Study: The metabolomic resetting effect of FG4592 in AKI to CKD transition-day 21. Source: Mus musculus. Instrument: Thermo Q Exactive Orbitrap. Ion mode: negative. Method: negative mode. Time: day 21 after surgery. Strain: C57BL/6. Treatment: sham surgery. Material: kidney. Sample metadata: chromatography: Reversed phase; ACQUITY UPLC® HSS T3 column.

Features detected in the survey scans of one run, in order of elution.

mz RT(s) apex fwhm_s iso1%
342.988 209 2.4e5 5 16
119.035 209 6.9e4 10 -
190.054 209 6.7e4 23 -
311.050 209 2.7e4 5 -
116.070 210 5.0e5 5 -
136.890 210 3.0e5 14 -
360.999 210 2.6e5 6 16
117.927 210 1.9e5 56 -
129.018 210 1.7e5 35 -
279.996 210 9.5e4 17 -
325.985 210 8.2e4 5 -
200.056 210 9.3e4 5 -
312.109 210 5.1e4 7 -
324.987 210 3.4e4 7 -
369.975 210 3.3e4 5 20
311.038 210 2.8e4 2 -
357.043 210 5.9e4 5 12
322.989 210 3.3e4 6 -
244.059 210 3.1e4 5 -
126.030 211 1.1e5 20 -
180.015 211 7.1e4 7 -
87.007 211 4.4e5 8 -
82.953 211 1.5e5 17 -
173.986 211 3.5e4 17 -
381.215 211 2.6e4 6 -
117.018 212 2.6e5 4 -
144.065 213 2.0e5 5 -
124.039 213 2.8e5 9 -
145.049 213 1.5e5 6 -
396.065 213 2.6e4 13 -
118.050 213 2.3e5 22 -
194.082 214 2.8e4 6 -
273.960 214 2.9e4 52 -
130.982 215 4.4e5 6 -
259.130 215 5.3e4 9 -
116.070 215 4.8e5 11 -
122.023 215 4.5e5 9 -
151.025 215 2.6e5 12 -
143.914 215 2.2e5 28 -
131.034 215 2.1e5 9 -
283.088 215 7.3e4 16 15
150.041 215 2.5e4 5 -
104.034 215 1.6e5 16 -
145.049 217 1.4e5 5 -
194.045 217 3.4e4 10 -
134.046 218 3.7e5 9 -
270.889 218 2.8e4 33 -
136.890 219 2.3e5 14 -
144.065 219 1.8e5 5 -
130.982 219 4.3e5 5 -
117.018 219 2.3e5 3 -
143.914 219 2.3e5 4 -
151.025 220 2.2e5 13 -
116.034 220 2.1e5 10 -
137.023 221 2.6e5 8 -
274.957 221 2.7e4 52 -
216.853 221 4.4e4 64 -
274.881 221 4.1e4 53 -
150.041 222 2.6e4 3 -
244.964 222 2.8e4 43 -
169.061 223 2.6e4 30 -
272.884 223 4.1e5 81 -
160.975 223 2.9e5 6 -
360.072 223 9.6e4 30 -
273.884 223 9.1e4 77 -
130.982 224 4.2e5 8 -
272.959 224 9.0e4 97 -
334.897 224 3.2e4 22 -
258.917 224 2.5e4 17 -
131.034 225 2.0e5 20 -
84.950 225 6.7e4 50 -
256.920 225 6.6e4 22 -
130.050 225 2.0e5 3 -
144.065 225 1.9e5 7 -
145.049 225 1.4e5 4 -
117.018 225 2.5e5 5 -
137.023 225 2.4e5 4 -
292.141 225 5.7e4 6 -
134.893 226 6.4e5 2 -
87.007 226 4.3e5 20 -
134.046 226 4.3e5 7 -
147.029 226 1.2e5 42 -
225.017 226 4.5e4 18 -
350.861 228 4.1e4 66 -
134.046 228 5.2e5 2 -
124.039 228 2.9e5 16 -
130.050 228 2.0e5 40 -
262.130 228 1.1e5 6 -
126.030 228 1.0e5 24 -
203.049 228 2.6e4 22 -
116.070 229 4.8e5 8 -
160.975 229 3.1e5 22 -
137.023 229 2.5e5 2 -
129.054 229 2.3e5 26 -
145.049 229 1.5e5 5 8
144.065 229 1.8e5 17 -
112.984 229 4.1e5 43 -
117.018 229 2.5e5 2 -
134.046 230 5.6e5 2 -
137.034 230 1.3e5 13 -
